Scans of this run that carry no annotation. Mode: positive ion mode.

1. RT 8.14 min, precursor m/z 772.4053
122.058,3  123.065,9  176.105,6  206.116,10  241.121,5  313.167,13
345.154,6  408.215,12  448.247,4  503.264,5  504.265,3  696.386,11
697.390,4  698.397,5  728.410,4  772.402,100

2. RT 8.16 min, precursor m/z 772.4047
123.065,8  176.105,5  206.116,10  241.121,6  313.165,11  345.154,8
408.216,16  503.265,8  504.268,5  696.387,14  772.401,100

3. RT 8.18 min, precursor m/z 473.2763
110.071,9  140.059,4  141.055,4  167.143,6  235.119,28  348.228,27
349.233,6  473.275,100

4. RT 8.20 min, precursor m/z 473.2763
70.065,4  110.072,10  140.059,5  141.056,6  167.143,6  235.119,30
304.240,4  348.228,33  349.232,7  473.276,100

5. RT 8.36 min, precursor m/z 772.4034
123.066,3  206.116,3  408.217,13  448.247,3  696.390,11  697.392,5
698.400,5  728.418,8  772.402,100

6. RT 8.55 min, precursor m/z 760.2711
228.160,4  285.181,5  293.122,3  350.205,7  378.201,4  388.159,2
421.242,53  422.246,9  449.240,4  516.280,22  517.284,4  552.256,7
688.317,3  758.259,4  758.760,4  760.268,100

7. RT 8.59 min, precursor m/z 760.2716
228.160,6  285.181,7  293.123,3  350.206,8  378.201,4  421.242,60
422.246,10  449.237,5  516.280,23  517.281,5  552.257,8  688.316,3
757.761,3  758.260,6  758.763,5  760.269,100

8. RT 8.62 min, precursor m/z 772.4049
382.203,4  408.214,7  696.385,15  697.390,6  728.412,10  729.417,5
772.401,100

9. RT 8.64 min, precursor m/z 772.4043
382.200,5  392.222,3  408.215,7  425.159,4  696.388,13  697.394,6
728.415,12  729.415,6  772.403,100

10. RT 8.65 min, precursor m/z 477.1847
281.084,25  282.088,6  314.064,25  315.068,8  330.058,10  331.066,29
332.067,6  346.090,100  347.093,21  348.091,6  477.184,21

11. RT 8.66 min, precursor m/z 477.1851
256.075,4  270.091,4  281.084,37  282.086,9  314.064,29  315.069,11
318.096,5  330.059,10  331.067,37  332.070,5  346.090,100  347.093,21
348.089,5  477.184,22

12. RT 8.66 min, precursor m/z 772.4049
382.199,4  392.219,2  408.214,7  696.388,12  697.393,5  728.414,12
729.414,6  772.401,100

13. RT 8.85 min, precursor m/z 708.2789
101.071,14  129.066,14  210.149,9  228.160,100  229.163,12  285.181,65
286.185,11  296.045,23  298.043,17  335.056,38  337.053,14  353.067,30
355.064,15  356.218,45  424.104,12  481.125,38  483.122,21  708.277,54

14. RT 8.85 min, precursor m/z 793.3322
129.066,37  155.081,11  200.103,22  228.159,100  229.164,11  296.044,36
298.043,18  299.197,88  300.199,11  356.219,64  367.082,39  369.082,19
427.256,67  428.257,12  438.121,12  495.140,24  498.292,20  793.330,61

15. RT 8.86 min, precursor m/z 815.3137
492.280,26  493.283,5  587.320,11  815.310,100

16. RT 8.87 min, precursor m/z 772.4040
286.141,2  366.203,4  408.214,7  696.387,10  697.388,5  728.413,16
729.416,8  772.400,100

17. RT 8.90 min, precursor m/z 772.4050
366.206,3  382.198,3  408.215,10  448.246,4  696.387,12  697.391,7
728.413,21  729.419,8  772.402,100

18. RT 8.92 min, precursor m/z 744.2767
228.161,5  285.182,5  293.124,4  350.206,10  378.200,5  421.243,72
422.247,12  449.238,4  516.281,29  517.283,6  552.256,9  672.322,5
742.765,3  744.274,100

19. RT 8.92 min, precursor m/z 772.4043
123.066,3  366.204,4  382.199,4  392.219,5  408.213,8  696.388,12
697.392,6  728.411,14  729.417,9  772.400,100

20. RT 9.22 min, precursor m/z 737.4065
95.086,4  282.185,8  340.687,8  423.254,4  661.388,12  661.891,13
662.353,10  663.356,4  664.396,100  665.401,31  666.403,6  686.404,5
699.396,11  699.897,14  700.399,6  718.432,4  737.404,8

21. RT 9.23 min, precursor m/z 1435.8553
246.149,10  272.165,9  283.170,11  377.248,10  379.263,17  387.232,14
405.242,30  406.246,9  423.253,65  424.257,17  642.416,22  643.419,9
686.405,31  687.409,14  718.431,100  719.434,45  720.436,10  1435.854,29

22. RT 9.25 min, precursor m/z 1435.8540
246.150,9  272.165,9  283.170,9  361.253,8  377.248,10  379.264,15
387.233,11  405.243,28  423.253,64  424.258,16  642.415,22  643.419,10
686.406,32  687.409,13  718.431,100  719.434,45  720.436,11  1435.853,30

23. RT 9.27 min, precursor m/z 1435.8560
246.149,7  283.169,8  361.253,7  377.247,8  379.263,14  387.232,11
405.242,25  423.253,53  424.256,15  624.405,8  642.415,22  643.419,9
686.405,30  687.409,12  718.431,100  719.434,43  720.437,10  1435.852,23

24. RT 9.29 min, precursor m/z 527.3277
256.170,100  257.173,17  272.164,56  273.168,10

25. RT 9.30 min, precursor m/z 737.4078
95.085,8  147.080,5  229.125,6  272.161,5  282.185,7  340.685,11
341.187,6  661.390,19  661.888,20  662.353,12  664.396,100  665.402,34
666.408,7  686.407,7  699.393,18  699.898,23  700.399,8  737.408,12

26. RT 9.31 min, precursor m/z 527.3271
256.170,100  257.173,16  272.165,59  273.169,10

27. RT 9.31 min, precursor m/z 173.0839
117.070,4  118.066,4  128.051,4  130.065,19  143.073,7  144.081,87
145.085,13  173.083,100

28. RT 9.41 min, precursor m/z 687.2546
95.086,11  107.050,16  133.065,8  147.080,10  211.113,7  246.150,8
272.165,7  293.184,13  361.251,11  364.220,88  365.225,15  405.242,14
423.252,20  459.258,29  495.236,8  624.402,8  668.393,11  687.253,100

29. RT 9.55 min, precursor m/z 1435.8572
95.086,12  246.149,11  272.166,14  283.169,9  290.176,12  361.253,12
379.264,31  396.290,10  405.242,9  423.254,18  624.406,9  642.415,44
643.419,19  686.406,13  718.431,100  719.436,42  720.437,9  1435.855,16

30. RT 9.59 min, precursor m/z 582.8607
376.260,5  395.233,100  395.734,44  396.237,13  404.239,57  404.740,37
405.241,7  582.859,67

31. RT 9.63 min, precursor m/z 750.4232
96.081,8  107.050,24  123.081,8  133.065,13  138.092,9  201.128,15
211.112,10  229.123,16  233.122,8  246.150,12  264.160,10  272.165,9
356.223,10  376.260,100  377.264,18  398.241,14  732.415,9  750.420,89

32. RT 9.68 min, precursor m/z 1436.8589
95.086,12  246.149,9  265.159,8  272.165,22  283.169,9  290.175,18
356.222,19  379.264,13  387.231,12  405.242,23  423.253,40  424.256,12
642.416,7  686.405,15  718.431,100  719.434,45  720.437,12  1436.858,28

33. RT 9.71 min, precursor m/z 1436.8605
95.086,15  246.150,13  265.160,9  272.165,24  283.170,12  290.175,18
356.223,17  379.264,13  387.233,14  405.242,22  423.254,44  424.258,13
642.415,8  686.404,19  718.430,100  719.434,45  720.438,12  1436.856,25

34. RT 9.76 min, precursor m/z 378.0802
107.049,11  166.054,11  178.055,7  184.066,16  261.060,11  272.053,100
273.057,21  284.095,8  300.048,23  302.107,9  317.051,36  318.055,7
340.684,37  341.186,15  341.687,6  360.069,31  376.260,32  378.080,91

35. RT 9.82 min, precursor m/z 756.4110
331.152,5  408.214,6  448.245,43  449.250,10  476.241,20  477.241,6
678.379,6  679.388,5  680.392,14  681.395,10  712.418,5  754.390,10
756.406,100

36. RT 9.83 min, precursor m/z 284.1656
159.070,8  173.084,7  183.068,5  184.076,19  188.073,6  196.076,53
197.083,23  198.091,9  210.091,25  211.099,10  224.107,12  267.233,14
282.185,32  284.165,100

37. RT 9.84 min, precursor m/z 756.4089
123.066,2  331.152,6  406.235,5  408.217,3  448.246,52  449.250,12
476.240,21  477.244,5  678.379,4  680.392,15  681.393,6  712.416,4
754.391,10  756.406,100

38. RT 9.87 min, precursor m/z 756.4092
123.065,2  206.114,3  287.128,2  314.174,2  331.153,5  406.233,5
448.246,54  449.249,17  476.241,23  477.244,5  680.393,16  681.395,8
712.417,5  713.421,3  754.395,5  756.406,100

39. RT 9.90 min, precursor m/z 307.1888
125.020,5  219.080,5  247.076,21  275.072,45  276.074,9  293.082,7
305.172,5  307.188,100

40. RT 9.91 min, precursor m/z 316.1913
146.060,8  160.077,7  173.083,15  183.066,8  184.076,23  188.071,11
189.078,8  196.076,13  197.079,7  200.071,7  210.091,18  212.108,9
214.087,21  298.180,78  299.182,17  300.196,25  314.212,12  316.191,100

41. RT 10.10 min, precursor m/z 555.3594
270.185,91  271.189,16  286.180,100  287.183,19

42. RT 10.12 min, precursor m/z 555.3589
270.185,100  271.188,19  286.180,92  287.184,17

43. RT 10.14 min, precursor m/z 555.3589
270.185,100  271.189,17  286.180,70  287.183,13

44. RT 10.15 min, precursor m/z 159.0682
77.039,3  92.050,5  93.057,3  116.050,3  120.045,12  130.065,34
131.069,3  159.068,100

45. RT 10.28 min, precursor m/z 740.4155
312.194,7  406.236,8  448.246,100  449.249,30  664.397,94  665.400,46
666.404,8  740.413,64

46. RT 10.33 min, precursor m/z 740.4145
312.193,5  406.235,8  448.246,100  449.250,29  450.253,5  664.397,76
665.400,35  666.404,7  740.413,55

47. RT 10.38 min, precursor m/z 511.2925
83.086,3  123.045,7  167.144,6  291.147,9  298.108,4  314.103,11
316.116,5  317.123,7  331.141,4  343.138,4  481.244,4  495.261,4
511.292,100

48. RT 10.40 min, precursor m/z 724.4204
432.251,16  433.255,5  528.343,4  648.401,84  649.404,42  650.405,8
724.417,100

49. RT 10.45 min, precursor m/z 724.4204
432.250,17  433.254,4  434.232,5  528.345,4  648.401,77  649.406,38
650.397,10  724.417,100

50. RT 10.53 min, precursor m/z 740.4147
123.066,4  176.105,4  206.115,6  312.194,6  314.173,5  430.236,7
448.246,100  449.250,29  450.259,9  664.397,47  665.400,21  666.409,10
740.412,87

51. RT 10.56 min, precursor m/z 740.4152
206.115,4  312.194,6  314.174,6  430.236,7  448.246,100  449.249,29
450.258,7  664.397,48  665.401,22  666.408,7  740.413,86

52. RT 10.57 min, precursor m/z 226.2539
97.102,3  167.144,20  226.253,100

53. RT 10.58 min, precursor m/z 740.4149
123.066,5  176.105,4  206.116,6  312.193,6  314.173,6  430.235,6
448.246,100  449.250,29  450.257,7  664.397,47  665.401,23  666.409,7
740.412,89

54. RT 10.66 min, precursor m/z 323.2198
167.143,28  183.030,6  305.174,10  323.220,100

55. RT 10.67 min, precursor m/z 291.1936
160.071,6  289.200,15  291.194,100

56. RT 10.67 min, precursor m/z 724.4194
123.065,4  328.158,6  432.252,12  434.231,5  646.386,41  647.389,27
648.403,79  649.405,40  650.406,7  722.402,53  724.416,100

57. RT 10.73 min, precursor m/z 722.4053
206.116,4  432.251,35  528.346,6  646.386,49  647.389,25  648.401,100
649.405,16  722.400,69

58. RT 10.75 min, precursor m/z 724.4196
123.066,3  432.251,25  433.255,7  528.345,3  646.386,19  647.390,14
648.401,58  649.405,28  650.410,6  722.401,20  724.416,100

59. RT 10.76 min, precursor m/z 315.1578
184.076,8  282.185,17  283.190,5  315.157,100

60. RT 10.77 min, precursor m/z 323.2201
207.081,6  218.073,4  235.077,4  246.068,7  258.068,38  259.072,15
260.076,3  273.055,3  274.063,20  275.066,10  278.096,5  289.087,26
290.090,12  293.117,6  294.120,3  306.089,4  321.114,4  323.220,100

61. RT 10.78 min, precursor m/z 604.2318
284.126,100  285.129,14  343.094,11

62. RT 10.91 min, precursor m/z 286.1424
86.097,5  159.069,5  160.037,7  173.083,21  174.088,5  184.076,37
185.079,6  186.091,5  198.092,10  199.099,9  200.106,5  284.201,100
286.142,100

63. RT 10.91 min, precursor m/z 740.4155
206.116,5  312.194,5  314.172,6  430.235,6  448.246,100  449.249,31
450.256,6  664.396,76  665.399,35  666.406,10  740.411,61

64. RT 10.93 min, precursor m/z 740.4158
123.066,4  206.115,5  312.193,6  314.174,6  430.235,6  448.246,100
449.249,29  450.257,5  664.397,69  665.400,33  666.407,10  740.412,70

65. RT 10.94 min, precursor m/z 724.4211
432.252,20  433.257,5  528.344,4  648.401,95  649.406,42  650.410,7
724.417,100

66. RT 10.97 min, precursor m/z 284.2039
130.066,3  144.081,15  145.087,4  172.076,7  173.086,49  174.088,19
184.076,20  185.081,3  186.092,17  187.098,7  198.092,16  199.098,5
200.107,7  212.107,6  213.114,2  214.123,2  284.203,100

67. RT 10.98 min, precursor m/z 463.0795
285.079,5  317.052,10  318.059,5  359.086,17  360.088,5  361.023,11
376.047,65  377.050,14  378.041,4  401.042,6  403.052,5  417.075,14
418.078,10  463.078,100

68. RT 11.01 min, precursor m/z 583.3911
284.202,100  285.205,20  300.197,58  301.200,11

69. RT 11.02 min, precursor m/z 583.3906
284.202,100  285.205,20  300.197,57  301.200,11

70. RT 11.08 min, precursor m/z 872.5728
306.184,100  307.188,19  324.196,6  589.377,18  590.381,8

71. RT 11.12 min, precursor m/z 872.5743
306.184,100  307.187,20  324.196,6  589.378,19  590.380,7

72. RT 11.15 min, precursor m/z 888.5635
306.184,100  307.187,21  322.179,30  323.182,6  324.195,6  589.377,11
590.380,4  605.373,15  606.375,7

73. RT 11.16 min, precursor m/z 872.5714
306.184,100  307.187,19  324.195,5  589.377,17  590.381,7

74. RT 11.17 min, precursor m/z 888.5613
306.184,100  307.188,17  322.179,28  323.179,6  324.195,5  589.378,12
605.373,12  606.374,9

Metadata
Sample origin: Burkholderia
MS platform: impact
Preparation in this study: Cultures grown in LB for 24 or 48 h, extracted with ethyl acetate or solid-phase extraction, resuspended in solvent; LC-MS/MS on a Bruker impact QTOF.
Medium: LB
Extract: ethyl acetate
Time: 24 h
Strain: Burkholderia multivorans CF-1
Project: Burkholderia trimethoprim LB
Keywords: Burkholderia, Trimethoprim
